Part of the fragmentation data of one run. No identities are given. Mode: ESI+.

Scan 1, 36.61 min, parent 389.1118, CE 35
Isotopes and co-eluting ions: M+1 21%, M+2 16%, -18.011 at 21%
149.102   9
166.890   8
223.105   6
296.944   100
325.195   9
342.900   7
371.064   17

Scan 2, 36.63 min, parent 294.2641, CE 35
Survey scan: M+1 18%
249.106   100
250.164   10
277.248   4

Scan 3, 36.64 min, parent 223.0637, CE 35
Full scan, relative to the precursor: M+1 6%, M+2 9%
207.082   100
209.076   10

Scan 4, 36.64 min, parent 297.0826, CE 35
281.114   100

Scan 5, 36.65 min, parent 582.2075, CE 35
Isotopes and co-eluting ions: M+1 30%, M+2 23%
355.170   11
370.915   100
518.860   11

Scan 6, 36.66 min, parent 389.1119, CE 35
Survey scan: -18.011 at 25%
149.177   11
166.843   10
297.056   100
325.116   9
343.119   6
370.981   25

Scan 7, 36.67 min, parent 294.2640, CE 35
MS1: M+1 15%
249.116   100
250.160   8
277.306   4

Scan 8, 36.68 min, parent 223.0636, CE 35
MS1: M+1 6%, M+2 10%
207.102   100
209.029   9

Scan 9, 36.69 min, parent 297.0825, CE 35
281.112   100

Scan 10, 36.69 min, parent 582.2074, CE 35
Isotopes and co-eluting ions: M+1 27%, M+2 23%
223.078   4
355.111   19
370.924   100
518.917   12

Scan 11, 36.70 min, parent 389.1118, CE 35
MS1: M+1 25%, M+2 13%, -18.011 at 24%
149.136   10
166.822   5
223.004   6
296.997   100
325.068   7
326.138   4
343.994   6
371.010   18

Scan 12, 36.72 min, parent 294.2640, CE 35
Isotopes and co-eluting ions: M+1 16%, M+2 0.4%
249.071   100
250.097   8

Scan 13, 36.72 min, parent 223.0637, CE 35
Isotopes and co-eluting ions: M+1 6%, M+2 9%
207.079   100
209.059   9

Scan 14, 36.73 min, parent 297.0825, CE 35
281.110   100

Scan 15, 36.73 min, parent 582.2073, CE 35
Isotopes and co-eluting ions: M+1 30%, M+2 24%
355.039   14
371.054   100
518.840   8

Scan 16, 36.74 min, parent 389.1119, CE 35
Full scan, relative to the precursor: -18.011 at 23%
149.123   9
166.920   5
223.111   5
281.051   7
296.927   100
325.135   5
325.892   4
343.240   9
370.877   18

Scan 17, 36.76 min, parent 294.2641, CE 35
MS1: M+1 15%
249.097   100
250.198   6

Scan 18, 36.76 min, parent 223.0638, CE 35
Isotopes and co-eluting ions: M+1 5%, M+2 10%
207.090   100
209.035   10

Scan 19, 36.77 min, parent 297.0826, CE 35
281.108   100

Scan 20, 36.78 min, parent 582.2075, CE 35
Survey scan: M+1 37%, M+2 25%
223.148   4
355.081   17
371.057   100
518.918   8

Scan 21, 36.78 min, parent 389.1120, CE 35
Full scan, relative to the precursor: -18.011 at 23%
149.035   10
166.917   7
297.038   100
325.187   5
326.106   5
343.212   5
370.978   22

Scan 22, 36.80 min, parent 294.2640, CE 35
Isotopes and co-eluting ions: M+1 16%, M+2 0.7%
249.029   100
250.052   8

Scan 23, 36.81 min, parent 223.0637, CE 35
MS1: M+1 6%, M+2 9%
207.076   100
209.036   8

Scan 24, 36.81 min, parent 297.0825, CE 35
281.080   100

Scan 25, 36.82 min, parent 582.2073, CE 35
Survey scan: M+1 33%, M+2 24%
223.136   5
355.097   15
370.973   100
518.902   10

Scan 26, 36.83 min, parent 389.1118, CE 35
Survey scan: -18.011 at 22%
149.169   12
297.001   100
325.067   5
326.026   4
343.151   6
343.989   4
370.443   4
371.153   18

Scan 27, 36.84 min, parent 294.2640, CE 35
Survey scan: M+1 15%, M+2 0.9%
249.072   100
250.088   8

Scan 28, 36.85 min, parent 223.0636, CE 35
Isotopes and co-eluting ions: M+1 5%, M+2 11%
207.046   100
208.998   9

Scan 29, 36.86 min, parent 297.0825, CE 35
281.099   100

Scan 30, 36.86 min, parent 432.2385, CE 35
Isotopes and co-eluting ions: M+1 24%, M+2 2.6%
281.055   7
369.212   8
387.097   100

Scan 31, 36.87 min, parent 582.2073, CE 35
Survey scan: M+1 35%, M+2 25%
223.181   5
355.121   15
370.942   100
519.113   11

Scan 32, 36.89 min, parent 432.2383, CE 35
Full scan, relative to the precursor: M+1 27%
267.161   4
281.141   8
369.257   7
387.063   100
388.090   17

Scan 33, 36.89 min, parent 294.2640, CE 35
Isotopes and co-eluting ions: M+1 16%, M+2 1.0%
249.079   100

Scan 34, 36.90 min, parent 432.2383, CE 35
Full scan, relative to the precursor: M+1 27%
281.002   6
282.111   6
370.254   7
387.166   47
388.102   100

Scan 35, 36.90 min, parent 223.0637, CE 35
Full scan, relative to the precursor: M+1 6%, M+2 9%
207.072   100
209.050   9

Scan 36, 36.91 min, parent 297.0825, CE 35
281.064   100

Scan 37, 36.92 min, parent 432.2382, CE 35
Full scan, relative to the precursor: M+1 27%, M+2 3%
267.090   5
281.139   9
369.256   6
387.109   100
388.141   16

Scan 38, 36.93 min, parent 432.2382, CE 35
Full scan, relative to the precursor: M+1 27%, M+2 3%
281.121   5
282.052   5
370.179   7
387.299   30
388.141   100

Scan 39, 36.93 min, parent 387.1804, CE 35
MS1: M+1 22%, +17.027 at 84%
119.061   24
126.993   34
137.172   9
145.079   11
203.134   6
223.273   5
233.080   13
245.136   10
262.967   51
265.236   32
281.024   100
369.282   15

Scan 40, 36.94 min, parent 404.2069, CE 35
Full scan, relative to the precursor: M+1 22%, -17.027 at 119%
341.134   4
386.372   14
387.041   100

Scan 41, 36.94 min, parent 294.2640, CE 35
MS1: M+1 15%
249.106   100

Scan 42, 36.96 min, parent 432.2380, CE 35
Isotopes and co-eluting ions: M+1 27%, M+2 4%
266.941   5
281.106   9
369.165   6
387.092   100
388.165   14

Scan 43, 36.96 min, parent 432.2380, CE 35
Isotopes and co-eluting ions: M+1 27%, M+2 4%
281.068   6
282.188   5
370.315   6
387.261   47
388.127   100

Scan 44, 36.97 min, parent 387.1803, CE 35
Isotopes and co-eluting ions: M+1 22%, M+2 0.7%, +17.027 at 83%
119.025   28
127.045   38
137.103   9
145.035   13
203.147   5
223.232   4
233.002   17
245.157   11
263.159   52
265.193   34
281.055   100
369.247   16

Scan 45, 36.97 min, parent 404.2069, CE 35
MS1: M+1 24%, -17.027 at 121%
386.993   100

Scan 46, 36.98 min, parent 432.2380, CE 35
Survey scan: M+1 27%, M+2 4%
282.170   4
283.186   4
371.223   6
388.345   24
389.256   100

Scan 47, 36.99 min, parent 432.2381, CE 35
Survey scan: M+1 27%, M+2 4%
267.130   4
281.114   11
369.198   6
387.095   100
388.172   17

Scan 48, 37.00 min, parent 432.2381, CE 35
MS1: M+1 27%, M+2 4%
281.080   5
282.180   6
370.183   7
387.400   29
388.122   100

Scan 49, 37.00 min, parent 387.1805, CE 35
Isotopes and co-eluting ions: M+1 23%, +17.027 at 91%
119.099   23
127.007   35
137.145   10
144.956   13
203.057   7
233.167   15
245.136   11
263.082   53
265.237   31
281.070   100
369.273   15

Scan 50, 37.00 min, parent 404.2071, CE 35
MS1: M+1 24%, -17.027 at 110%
387.019   100

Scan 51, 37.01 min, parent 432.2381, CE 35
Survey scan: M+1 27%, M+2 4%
283.126   5
371.304   6
388.399   27
389.149   100

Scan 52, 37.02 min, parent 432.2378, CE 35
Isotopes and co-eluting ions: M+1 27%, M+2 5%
267.187   4
281.032   9
369.176   5
387.122   100
388.208   14

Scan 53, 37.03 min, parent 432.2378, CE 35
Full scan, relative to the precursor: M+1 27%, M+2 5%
281.067   7
282.161   7
370.277   7
387.243   45
388.139   100

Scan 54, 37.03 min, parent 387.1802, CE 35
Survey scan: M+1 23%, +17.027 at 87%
119.106   33
127.033   33
137.148   8
145.015   13
203.180   5
233.171   13
245.103   14
263.008   54
265.159   33
281.051   100
369.214   12

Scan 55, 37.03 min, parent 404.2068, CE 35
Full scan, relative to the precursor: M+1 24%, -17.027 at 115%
387.002   100

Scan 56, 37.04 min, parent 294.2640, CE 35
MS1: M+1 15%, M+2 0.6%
249.053   100

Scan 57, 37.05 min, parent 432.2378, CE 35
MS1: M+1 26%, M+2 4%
267.144   5
281.172   9
369.123   5
387.039   100
388.123   17

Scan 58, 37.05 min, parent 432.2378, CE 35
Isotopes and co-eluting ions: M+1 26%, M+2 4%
281.066   6
282.073   7
370.284   7
387.307   43
388.131   100

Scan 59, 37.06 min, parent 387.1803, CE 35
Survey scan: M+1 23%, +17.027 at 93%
119.030   25
127.051   34
137.122   9
145.022   12
203.038   5
232.999   13
245.087   10
263.075   55
265.170   26
281.026   100
369.255   13

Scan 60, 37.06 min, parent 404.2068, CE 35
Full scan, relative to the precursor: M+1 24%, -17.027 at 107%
386.955   100

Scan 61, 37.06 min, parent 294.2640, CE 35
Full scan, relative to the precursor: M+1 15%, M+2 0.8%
249.043   100

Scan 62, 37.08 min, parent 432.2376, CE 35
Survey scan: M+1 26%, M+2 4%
267.014   4
281.111   8
369.149   6
387.075   100
388.120   13

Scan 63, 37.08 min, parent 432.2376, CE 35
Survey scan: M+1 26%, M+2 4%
281.081   6
282.096   6
370.279   6
387.249   46
388.111   100

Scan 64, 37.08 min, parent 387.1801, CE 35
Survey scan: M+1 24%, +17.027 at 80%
119.146   24
127.020   38
137.124   9
145.055   11
203.101   7
233.152   17
245.167   12
263.114   53
265.116   32
281.100   100
369.125   17

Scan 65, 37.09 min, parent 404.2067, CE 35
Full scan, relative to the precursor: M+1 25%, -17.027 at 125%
386.979   100

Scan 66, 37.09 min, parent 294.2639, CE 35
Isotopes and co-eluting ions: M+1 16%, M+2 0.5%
249.036   100

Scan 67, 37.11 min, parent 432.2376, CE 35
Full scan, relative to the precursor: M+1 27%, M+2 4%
267.068   5
281.123   9
369.242   7
387.060   100
388.222   16

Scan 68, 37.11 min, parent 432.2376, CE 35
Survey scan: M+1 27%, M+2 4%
281.065   6
282.155   5
370.268   6
387.131   36
388.167   100

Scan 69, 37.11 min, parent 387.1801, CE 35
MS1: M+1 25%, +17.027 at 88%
119.035   26
127.125   35
137.019   10
145.062   11
203.108   5
233.086   17
245.052   11
263.037   50
265.134   26
281.122   100
369.214   14

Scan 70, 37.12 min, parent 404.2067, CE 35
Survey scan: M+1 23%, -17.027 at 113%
387.129   100

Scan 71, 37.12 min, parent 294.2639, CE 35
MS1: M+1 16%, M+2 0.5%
249.077   100

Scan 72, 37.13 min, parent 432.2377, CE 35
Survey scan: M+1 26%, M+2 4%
281.116   9
369.132   6
387.089   100
388.125   15

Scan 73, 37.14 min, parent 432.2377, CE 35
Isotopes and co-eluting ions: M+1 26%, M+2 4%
268.083   4
281.036   6
282.098   6
370.201   6
387.278   42
388.139   100

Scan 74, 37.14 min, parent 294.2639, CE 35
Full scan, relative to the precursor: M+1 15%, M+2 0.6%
249.078   100

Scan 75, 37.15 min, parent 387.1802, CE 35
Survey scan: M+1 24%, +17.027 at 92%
119.005   23
127.045   34
137.090   9
145.076   11
233.168   15
245.058   13
263.025   55
265.075   31
281.021   100
369.186   15

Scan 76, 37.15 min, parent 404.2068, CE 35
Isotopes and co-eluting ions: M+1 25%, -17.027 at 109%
386.994   100

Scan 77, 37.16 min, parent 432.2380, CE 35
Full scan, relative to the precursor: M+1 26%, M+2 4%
281.074   9
369.191   6
387.116   100
388.151   17

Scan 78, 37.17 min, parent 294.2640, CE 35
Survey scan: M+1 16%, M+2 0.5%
249.068   100

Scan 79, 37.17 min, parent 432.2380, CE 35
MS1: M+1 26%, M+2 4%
281.124   6
282.134   5
370.269   8
387.141   37
388.123   100

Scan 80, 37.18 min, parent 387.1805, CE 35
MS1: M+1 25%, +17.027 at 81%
119.112   25
127.038   33
137.117   10
145.066   11
203.118   5
233.105   17
245.051   11
263.118   58
265.136   27
281.145   100
369.127   20

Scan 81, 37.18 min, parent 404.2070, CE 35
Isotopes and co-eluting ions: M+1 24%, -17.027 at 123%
387.189   100

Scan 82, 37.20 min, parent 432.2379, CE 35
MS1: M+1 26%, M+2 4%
267.038   4
281.086   9
369.230   6
387.091   100
388.180   16

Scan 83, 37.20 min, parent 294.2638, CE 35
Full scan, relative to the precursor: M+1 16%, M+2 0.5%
249.054   100

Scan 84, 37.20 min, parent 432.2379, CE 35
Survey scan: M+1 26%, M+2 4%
281.121   5
282.038   5
370.284   6
387.321   24
388.156   100

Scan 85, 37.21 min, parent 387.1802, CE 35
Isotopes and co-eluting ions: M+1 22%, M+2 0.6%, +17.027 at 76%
119.041   26
127.078   28
137.053   7
145.089   15
203.081   4
233.079   20
245.095   14
262.977   53
265.116   24
281.072   100
369.183   20

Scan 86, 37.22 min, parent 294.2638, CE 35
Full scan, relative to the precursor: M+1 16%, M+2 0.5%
249.284   32
250.158   100
277.304   7

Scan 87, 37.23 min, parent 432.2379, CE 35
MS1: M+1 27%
267.113   4
281.038   10
369.147   7
387.104   100
388.179   19

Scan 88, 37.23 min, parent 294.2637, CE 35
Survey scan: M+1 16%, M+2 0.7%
249.103   100

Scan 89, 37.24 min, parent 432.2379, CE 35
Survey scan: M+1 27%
281.139   5
282.115   7
370.263   6
387.335   33
388.134   100

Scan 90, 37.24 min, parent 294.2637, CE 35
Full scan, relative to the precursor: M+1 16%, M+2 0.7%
250.210   100
277.267   7

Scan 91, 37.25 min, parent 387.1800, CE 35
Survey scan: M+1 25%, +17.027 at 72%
119.098   30
127.058   36
137.172   7
144.984   16
203.178   8
214.792   5
233.136   14
245.152   15
263.035   50
265.108   31
281.073   100
368.715   5
369.366   11
370.345   8

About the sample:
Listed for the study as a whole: Physcomitrium patens, blank sample
Mass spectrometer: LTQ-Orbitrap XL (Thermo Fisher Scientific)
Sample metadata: organism: Physcomitrium patens; tissue: gametophore; treatment: 34S treatment
Dataset: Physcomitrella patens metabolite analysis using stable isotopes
